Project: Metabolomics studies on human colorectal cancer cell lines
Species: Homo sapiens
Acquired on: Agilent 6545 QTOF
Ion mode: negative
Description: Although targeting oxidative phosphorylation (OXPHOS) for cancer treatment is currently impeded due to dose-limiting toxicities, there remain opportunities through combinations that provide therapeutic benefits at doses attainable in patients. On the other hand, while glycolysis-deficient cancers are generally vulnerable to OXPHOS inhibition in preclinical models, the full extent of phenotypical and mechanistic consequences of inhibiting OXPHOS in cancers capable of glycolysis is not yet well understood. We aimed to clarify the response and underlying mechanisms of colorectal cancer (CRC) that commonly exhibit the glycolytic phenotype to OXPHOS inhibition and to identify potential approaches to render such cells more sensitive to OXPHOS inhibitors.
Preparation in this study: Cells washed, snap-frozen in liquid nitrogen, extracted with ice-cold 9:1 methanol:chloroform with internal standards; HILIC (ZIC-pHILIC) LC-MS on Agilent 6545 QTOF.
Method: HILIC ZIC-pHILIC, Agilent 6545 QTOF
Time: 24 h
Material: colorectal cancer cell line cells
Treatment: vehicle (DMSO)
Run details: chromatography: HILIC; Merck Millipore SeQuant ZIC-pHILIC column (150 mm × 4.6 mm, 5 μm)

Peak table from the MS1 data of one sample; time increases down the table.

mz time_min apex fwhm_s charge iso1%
166.070 28.90 2.2e3 32 - -
327.183 28.91 2.2e3 21 - -
313.168 28.91 1.8e3 4 - -
344.040 28.94 6.8e3 103 - -
328.924 28.95 4.7e3 61 - -
326.036 28.95 2.5e3 5 - -
331.000 28.96 3.2e3 10 - -
184.937 28.98 3.5e3 16 - -
131.007 28.98 1.8e3 5 - -
332.902 28.99 4.3e3 11 - -
560.899 28.99 3.3e3 15 - -
162.956 28.99 2.8e3 16 - -
438.963 28.99 2.3e3 13 - -
86.012 28.99 2.1e3 16 - -
332.923 28.99 2.0e3 14 - -
364.914 28.99 1.9e3 8 - -
472.943 29.00 3.8e3 22 - -
606.859 29.00 2.3e3 12 - -
364.892 29.01 3.3e3 23 - -
312.192 29.01 3.1e3 10 - -
500.149 29.01 2.6e3 24 - -
380.999 29.01 2.3e3 16 - -
488.959 29.01 2.2e3 20 - -
181.006 29.01 2.1e3 16 - -
298.155 29.01 2.1e3 7 - -
544.990 29.03 3.1e3 7 - -
265.166 29.03 2.7e3 16 - -
471.116 29.03 2.6e3 23 - -
79.969 29.03 2.5e3 8 - -
486.134 29.03 2.5e3 24 - -
255.251 29.03 2.4e3 20 - -
276.065 29.03 2.4e3 17 - -
189.036 29.03 2.3e3 7 - -
241.982 29.03 1.8e3 11 - -
604.013 29.04 7.8e3 20 1 39
485.157 29.04 3.4e3 11 - -
411.112 29.04 3.3e3 9 - -
398.063 29.04 3.3e3 22 - -
326.207 29.04 2.8e3 23 - -
254.021 29.04 2.4e3 11 - -
